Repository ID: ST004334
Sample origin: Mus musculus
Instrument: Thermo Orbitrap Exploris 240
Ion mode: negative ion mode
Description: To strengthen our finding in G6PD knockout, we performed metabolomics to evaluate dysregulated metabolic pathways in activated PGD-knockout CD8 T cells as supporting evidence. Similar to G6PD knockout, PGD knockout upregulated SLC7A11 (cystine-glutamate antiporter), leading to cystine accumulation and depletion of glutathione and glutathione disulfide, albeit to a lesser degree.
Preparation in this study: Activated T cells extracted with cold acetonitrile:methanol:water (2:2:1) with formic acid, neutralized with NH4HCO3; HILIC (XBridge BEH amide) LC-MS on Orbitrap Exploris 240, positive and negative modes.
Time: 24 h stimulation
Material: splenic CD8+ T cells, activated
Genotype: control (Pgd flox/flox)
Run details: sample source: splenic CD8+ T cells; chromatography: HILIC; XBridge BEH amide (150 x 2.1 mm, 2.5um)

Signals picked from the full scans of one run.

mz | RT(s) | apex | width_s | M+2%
254.212 | 144 | 1.4e5 | 4 | -
197.154 | 144 | 1.2e5 | 10 | -
282.244 | 144 | 1.2e5 | 7 | -
291.196 | 144 | 1.1e5 | 4 | -
298.239 | 144 | 1.1e5 | 6 | -
312.254 | 144 | 9.1e4 | 4 | -
151.006 | 144 | 7.9e4 | 9 | -
368.315 | 144 | 7.7e4 | 5 | -
195.139 | 144 | 7.2e4 | 18 | -
521.384 | 144 | 6.3e4 | 5 | -
303.997 | 144 | 6.1e4 | 5 | -
343.168 | 145 | 6.5e5 | 5 | -
450.091 | 145 | 5.8e5 | 5 | 19
461.399 | 145 | 5.1e5 | 6 | -
402.019 | 145 | 4.8e5 | 7 | -
387.095 | 145 | 3.6e5 | 5 | -
233.191 | 145 | 2.7e5 | 6 | -
230.155 | 145 | 2.3e5 | 5 | -
600.110 | 145 | 2.2e5 | 6 | -
434.005 | 145 | 2.2e5 | 5 | -
384.347 | 145 | 2.1e5 | 6 | -
150.009 | 145 | 1.8e5 | 7 | -
352.182 | 145 | 1.8e5 | 5 | -
395.209 | 145 | 1.7e5 | 5 | -
750.126 | 145 | 1.7e5 | 5 | 49
321.243 | 145 | 1.6e5 | 6 | -
489.430 | 145 | 1.6e5 | 6 | -
250.145 | 145 | 1.5e5 | 11 | -
245.895 | 145 | 1.4e5 | 16 | -
240.197 | 145 | 1.3e5 | 5 | -
414.179 | 145 | 1.2e5 | 5 | -
290.212 | 145 | 8.8e4 | 5 | -
824.145 | 145 | 7.3e4 | 8 | -
517.337 | 145 | 7.0e4 | 4 | -
227.692 | 146 | 7.6e5 | 4 | -
247.170 | 146 | 4.8e5 | 5 | -
370.331 | 146 | 4.4e5 | 6 | -
363.183 | 146 | 4.3e5 | 7 | -
359.544 | 146 | 4.3e5 | 7 | -
206.156 | 146 | 3.5e5 | 6 | -
433.065 | 146 | 3.5e5 | 5 | -
676.108 | 146 | 3.3e5 | 5 | 29
88.004 | 146 | 3.0e5 | 5 | -
526.090 | 146 | 3.0e5 | 5 | -
206.168 | 146 | 2.9e5 | 5 | -
521.082 | 146 | 2.9e5 | 7 | -
219.175 | 146 | 2.7e5 | 6 | -
467.213 | 146 | 2.6e5 | 9 | -
206.157 | 146 | 2.4e5 | 8 | -
263.165 | 146 | 2.4e5 | 6 | -
295.122 | 146 | 2.3e5 | 5 | -
92.021 | 146 | 2.0e5 | 5 | -
382.193 | 146 | 2.0e5 | 6 | -
250.892 | 146 | 1.8e5 | 11 | -
361.236 | 146 | 1.7e5 | 9 | -
342.299 | 146 | 1.5e5 | 6 | -
581.049 | 146 | 1.3e5 | 4 | -
241.039 | 146 | 1.2e5 | 9 | -
234.150 | 146 | 1.2e5 | 6 | -
445.083 | 146 | 1.2e5 | 6 | -
441.160 | 146 | 1.2e5 | 5 | -
335.107 | 146 | 1.1e5 | 5 | -
359.013 | 146 | 1.1e5 | 7 | -
191.144 | 146 | 1.1e5 | 5 | -
186.906 | 146 | 9.4e4 | 16 | -
279.196 | 146 | 8.2e4 | 8 | -
363.252 | 146 | 7.4e4 | 8 | -
266.074 | 146 | 6.5e4 | 8 | -
125.900 | 146 | 6.4e4 | 14 | -
254.140 | 146 | 5.8e4 | 7 | -
555.339 | 147 | 7.4e5 | 5 | -
444.190 | 147 | 6.9e5 | 6 | -
176.021 | 147 | 5.9e5 | 7 | -
447.063 | 147 | 5.7e5 | 11 | 23
438.025 | 147 | 5.0e5 | 6 | -
397.152 | 147 | 4.6e5 | 5 | -
328.285 | 147 | 4.3e5 | 6 | -
298.046 | 147 | 3.6e5 | 6 | -
335.223 | 147 | 3.0e5 | 7 | -
299.044 | 147 | 3.0e5 | 6 | -
407.227 | 147 | 2.9e5 | 4 | -
114.020 | 147 | 2.4e5 | 30 | -
416.021 | 147 | 2.0e5 | 4 | -
376.072 | 147 | 2.0e5 | 6 | -
255.197 | 147 | 1.9e5 | 6 | -
474.097 | 147 | 1.9e5 | 6 | -
296.295 | 147 | 1.8e5 | 7 | -
511.257 | 147 | 1.8e5 | 4 | -
230.122 | 147 | 1.8e5 | 5 | -
250.157 | 147 | 1.6e5 | 4 | -
345.184 | 147 | 1.6e5 | 4 | -
441.215 | 147 | 1.6e5 | 4 | -
249.149 | 147 | 1.4e5 | 7 | -
389.075 | 147 | 1.4e5 | 5 | -
396.347 | 147 | 1.4e5 | 8 | -
221.874 | 147 | 1.2e5 | 7 | -
479.373 | 147 | 1.1e5 | 6 | -
74.991 | 147 | 1.1e5 | 7 | -
164.084 | 147 | 1.1e5 | 6 | -
93.019 | 147 | 1.1e5 | 4 | -
183.139 | 147 | 1.1e5 | 9 | -
465.015 | 147 | 1.0e5 | 7 | -
293.212 | 147 | 1.0e5 | 9 | -
387.346 | 147 | 9.9e4 | 5 | -
301.023 | 147 | 9.5e4 | 8 | -
431.031 | 147 | 8.3e4 | 4 | -
223.872 | 147 | 8.0e4 | 7 | -
235.170 | 147 | 7.6e4 | 6 | -
301.140 | 147 | 6.9e4 | 4 | -
379.178 | 147 | 5.7e4 | 6 | -
298.166 | 148 | 7.0e5 | 6 | -
299.026 | 148 | 6.8e5 | 7 | -
251.165 | 148 | 5.6e5 | 6 | -
340.160 | 148 | 4.6e5 | 5 | -
235.134 | 148 | 4.4e5 | 6 | -
248.893 | 148 | 4.4e5 | 11 | -
361.185 | 148 | 4.3e5 | 5 | -
602.089 | 148 | 3.6e5 | 6 | 20
730.186 | 148 | 3.5e5 | 4 | -
297.170 | 148 | 2.8e5 | 6 | -
167.144 | 148 | 2.7e5 | 5 | -
667.190 | 148 | 2.7e5 | 4 | -
154.063 | 148 | 2.3e5 | 7 | -
323.171 | 148 | 2.1e5 | 4 | -
452.071 | 148 | 2.0e5 | 6 | -
329.170 | 148 | 1.9e5 | 5 | -
533.406 | 148 | 1.6e5 | 6 | -
149.097 | 148 | 1.5e5 | 4 | -
300.025 | 148 | 1.4e5 | 6 | -
358.237 | 148 | 1.2e5 | 5 | -
268.264 | 148 | 1.1e5 | 7 | -
219.139 | 148 | 1.0e5 | 4 | -
507.030 | 148 | 1.0e5 | 8 | -
373.061 | 148 | 9.7e4 | 5 | -
386.326 | 148 | 9.4e4 | 7 | -
289.101 | 148 | 8.5e4 | 8 | -
588.037 | 148 | 7.4e4 | 5 | -
262.181 | 148 | 6.6e4 | 6 | -
227.129 | 148 | 6.4e4 | 6 | -
400.342 | 148 | 4.8e4 | 5 | -
371.064 | 149 | 5.5e5 | 7 | -
301.166 | 149 | 3.7e5 | 5 | -
300.079 | 149 | 3.1e5 | 5 | -
178.047 | 149 | 3.1e5 | 6 | -
334.089 | 149 | 2.6e5 | 4 | -
357.099 | 149 | 1.5e5 | 5 | -
147.012 | 149 | 1.3e5 | 4 | -
463.305 | 149 | 9.9e4 | 4 | -
307.122 | 149 | 8.9e4 | 7 | -
263.150 | 149 | 7.8e4 | 4 | -
169.123 | 149 | 7.6e4 | 10 | -
199.134 | 149 | 7.6e4 | 7 | -
249.135 | 149 | 7.5e4 | 4 | -
307.176 | 149 | 7.4e4 | 5 | -
345.299 | 149 | 6.4e4 | 5 | -
439.305 | 149 | 6.0e4 | 4 | -
358.294 | 149 | 4.7e4 | 8 | -
237.150 | 150 | 7.1e5 | 5 | -
417.321 | 150 | 5.7e5 | 5 | -
415.305 | 150 | 4.1e5 | 5 | -
242.056 | 150 | 3.3e5 | 5 | -
414.357 | 150 | 3.1e5 | 5 | -
528.070 | 150 | 2.7e5 | 8 | 23
354.336 | 150 | 1.6e5 | 4 | -
437.290 | 150 | 1.6e5 | 5 | -
236.142 | 150 | 1.4e5 | 4 | -
99.009 | 150 | 1.3e5 | 9 | -
349.103 | 150 | 1.2e5 | 8 | -
337.238 | 150 | 1.1e5 | 7 | -
193.087 | 150 | 1.1e5 | 10 | -
545.171 | 150 | 9.9e4 | 4 | -
241.181 | 150 | 9.9e4 | 6 | -
225.149 | 150 | 9.8e4 | 8 | -
372.310 | 150 | 9.0e4 | 6 | -
495.299 | 150 | 7.9e4 | 4 | -
432.154 | 150 | 7.3e4 | 5 | -
302.055 | 150 | 5.3e4 | 5 | -
401.326 | 150 | 5.3e4 | 4 | -
357.012 | 150 | 4.2e4 | 7 | -
232.171 | 151 | 7.3e5 | 6 | -
389.289 | 151 | 7.0e5 | 4 | -
265.130 | 151 | 6.4e5 | 5 | -
223.134 | 151 | 2.3e5 | 6 | -
325.151 | 151 | 1.8e5 | 5 | -
325.133 | 151 | 1.6e5 | 5 | -
191.108 | 151 | 1.5e5 | 6 | -
209.154 | 151 | 1.3e5 | 5 | -
223.021 | 151 | 1.2e5 | 4 | -
216.106 | 151 | 1.1e5 | 4 | -
243.053 | 151 | 9.6e4 | 4 | -
177.092 | 151 | 8.1e4 | 5 | -
163.076 | 151 | 6.1e4 | 9 | -
268.821 | 151 | 5.9e4 | 15 | -
266.824 | 151 | 5.6e4 | 13 | -
201.822 | 151 | 5.2e4 | 4 | -
475.327 | 151 | 5.1e4 | 4 | -
269.176 | 151 | 4.9e4 | 6 | -
314.161 | 151 | 4.7e4 | 5 | -
344.279 | 151 | 4.6e4 | 7 | -
387.274 | 151 | 4.5e4 | 4 | -
